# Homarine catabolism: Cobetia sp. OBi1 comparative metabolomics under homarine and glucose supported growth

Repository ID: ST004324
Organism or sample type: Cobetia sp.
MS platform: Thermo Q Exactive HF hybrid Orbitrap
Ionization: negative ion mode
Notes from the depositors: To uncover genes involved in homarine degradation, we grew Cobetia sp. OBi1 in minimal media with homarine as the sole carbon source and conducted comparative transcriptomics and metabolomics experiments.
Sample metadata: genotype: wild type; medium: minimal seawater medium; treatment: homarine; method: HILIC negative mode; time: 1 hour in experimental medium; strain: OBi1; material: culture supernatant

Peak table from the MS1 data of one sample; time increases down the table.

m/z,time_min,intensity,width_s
108.019,14.94,1.4e5,22
258.922,14.94,1.1e5,82
120.971,14.94,9.5e4,19
82.960,14.94,8.0e4,25
96.008,14.94,6.6e4,7
249.970,14.94,6.0e4,18
188.954,14.94,5.2e4,22
159.011,14.94,5.0e4,22
190.975,14.94,4.4e4,27
212.132,14.96,8.9e4,16
144.975,14.96,7.3e4,14
118.941,14.99,6.9e4,15
117.091,14.99,4.3e4,10
112.985,15.02,5.5e4,14
238.949,15.02,5.5e4,14
115.003,15.05,5.9e4,18
136.948,15.08,6.9e4,52
172.970,15.08,6.7e4,21
72.992,15.10,6.5e4,9
198.023,15.11,4.0e4,4
227.135,15.13,8.1e4,6
298.914,15.13,6.2e4,38
117.018,15.16,1.1e5,18
293.177,15.16,7.9e4,42
133.984,15.16,7.0e4,61
96.008,15.17,5.4e4,7
161.046,15.17,5.4e4,7
90.009,15.19,1.1e5,5
93.008,15.19,8.2e4,13
94.029,15.19,7.7e4,47
116.024,15.19,6.8e4,8
173.046,15.19,5.0e4,10
117.928,15.21,6.5e4,19
198.954,15.22,1.5e5,88
146.072,15.22,6.3e4,11
206.952,15.22,5.2e4,13
222.915,15.22,5.1e4,7
157.051,15.24,1.9e5,12
159.067,15.24,1.3e5,13
186.078,15.24,1.3e5,15
177.078,15.24,1.1e5,26
147.067,15.24,1.0e5,13
65.997,15.24,9.4e4,12
187.062,15.24,8.1e4,13
96.056,15.24,7.8e4,20
144.056,15.24,7.6e4,13
125.035,15.24,6.0e4,33
100.003,15.24,6.0e4,20
246.930,15.25,6.9e4,20
256.947,15.25,4.8e4,14
276.932,15.25,4.4e4,8
162.067,15.27,9.2e4,31
71.013,15.27,6.7e4,14
185.010,15.27,6.2e4,9
96.984,15.27,4.8e4,17
134.072,15.27,4.0e4,14
145.051,15.28,3.0e5,27
138.067,15.28,9.2e4,13
280.906,15.28,6.8e4,10
188.954,15.28,5.0e4,18
149.046,15.30,5.3e4,6
133.040,15.30,3.8e4,9
164.983,15.31,5.2e4,29
124.040,15.31,4.1e4,6
259.074,15.33,6.3e4,8
237.125,15.33,6.1e4,10
186.933,15.33,5.0e4,5
172.062,15.35,6.3e4,9
152.046,15.36,6.4e4,9
138.067,15.38,8.8e4,14
219.175,15.38,7.3e4,52
135.035,15.38,7.0e4,37
115.003,15.39,6.1e4,7
61.004,15.41,6.6e4,11
136.940,15.41,4.3e4,8
123.928,15.41,4.1e4,14
197.957,15.41,4.0e4,6
166.957,15.41,3.6e4,7
227.131,15.44,9.0e4,26
297.153,15.44,5.3e4,6
224.039,15.44,4.8e4,12
95.979,15.45,2.6e5,105
65.013,15.45,2.4e5,8
143.071,15.45,7.6e4,11
134.960,15.45,5.7e4,8
100.039,15.47,8.9e4,13
212.018,15.47,8.6e4,9
61.002,15.49,1.7e5,14
69.008,15.50,6.0e4,9
238.949,15.52,6.3e4,21
122.967,15.52,5.6e4,29
117.091,15.53,8.0e4,32
228.050,15.53,4.7e4,5
111.019,15.56,9.7e4,21
259.074,15.56,4.8e4,6
82.960,15.56,4.5e4,6
190.975,15.58,5.7e4,22
227.133,15.59,8.3e4,11
237.125,15.59,6.0e4,8
138.987,15.59,4.7e4,20
71.013,15.59,4.6e4,13
93.017,15.59,4.6e4,7
114.934,15.61,5.1e4,15
72.992,15.61,4.7e4,9
61.009,15.63,1.5e5,10
248.080,15.63,6.6e4,11
123.901,15.63,4.7e4,8
123.996,15.63,4.5e4,20
246.930,15.64,5.9e4,13
206.952,15.64,4.5e4,9
144.975,15.66,5.8e4,10
280.906,15.66,5.1e4,14
141.000,15.67,2.9e5,150
61.017,15.67,2.3e5,7
103.039,15.67,5.0e4,6
212.238,15.67,4.6e4,6
215.083,15.69,5.0e4,24
61.009,15.70,1.3e5,6
93.008,15.70,8.2e4,10
188.954,15.70,5.4e4,8
100.003,15.72,5.0e4,4
132.983,15.73,2.1e5,93
222.915,15.73,6.7e4,11
172.970,15.73,5.2e4,12
124.019,15.73,4.7e4,13
131.036,15.75,2.9e5,5
121.051,15.75,2.7e5,4
157.051,15.75,1.6e5,11
162.067,15.75,1.2e5,15
146.072,15.75,1.0e5,11
144.056,15.75,8.6e4,9
202.074,15.75,6.6e4,12
189.078,15.75,6.5e4,10
214.934,15.75,4.3e4,5
194.906,15.77,2.2e5,20
177.078,15.77,8.6e4,7
99.925,15.77,5.5e4,17
138.940,15.78,4.9e4,10
185.010,15.80,5.2e4,8
136.051,15.81,2.0e5,9
134.035,15.81,1.7e5,5
157.011,15.81,1.2e5,45
117.928,15.81,8.4e4,46
173.046,15.81,5.9e4,10
112.985,15.81,5.9e4,9
137.035,15.81,4.8e4,10
122.035,15.83,1.5e5,17
90.009,15.83,1.3e5,8
108.019,15.83,1.0e5,16
67.029,15.83,7.7e4,9
111.019,15.83,6.7e4,7
135.035,15.83,6.3e4,23
195.906,15.83,5.0e4,7
61.036,15.84,6.9e4,23
188.954,15.84,6.6e4,4
162.959,15.84,4.6e4,16
159.011,15.84,4.5e4,6
152.035,15.86,7.0e4,14
129.030,15.86,6.6e4,6
61.009,15.88,1.3e5,21
206.953,15.88,6.5e4,6
114.934,15.88,5.3e4,15
61.027,15.89,8.9e4,86
227.134,15.92,9.7e4,24
111.019,15.94,5.8e4,10
148.113,15.97,1.0e5,46
256.946,15.97,4.5e4,7
284.268,15.99,8.4e4,11
82.960,15.99,5.4e4,10
110.939,15.99,4.5e4,5
136.948,16.00,7.2e4,37
235.122,16.02,6.8e4,21
259.074,16.02,5.8e4,14
114.935,16.02,5.7e4,12
214.933,16.02,4.8e4,11
130.040,16.03,2.1e5,10
76.990,16.03,2.0e5,137
71.013,16.03,7.0e4,20
102.055,16.06,1.0e5,32
159.011,16.06,5.4e4,11
124.019,16.06,4.1e4,9
61.002,16.08,1.6e5,7
185.010,16.08,6.5e4,8
272.925,16.08,4.9e4,8
172.970,16.09,5.9e4,42
219.175,16.09,5.6e4,5
209.009,16.11,6.7e4,10
138.941,16.11,5.2e4,7
117.091,16.11,4.5e4,6
227.130,16.13,1.0e5,40
146.024,16.13,7.3e4,57
224.039,16.13,6.4e4,7
339.200,16.14,8.4e4,8
144.975,16.14,6.8e4,25
227.202,16.16,5.3e4,18
123.055,16.20,2.2e5,14
61.009,16.20,1.3e5,41
161.046,16.20,9.1e4,32
166.062,16.20,8.5e4,15
134.072,16.20,8.5e4,12
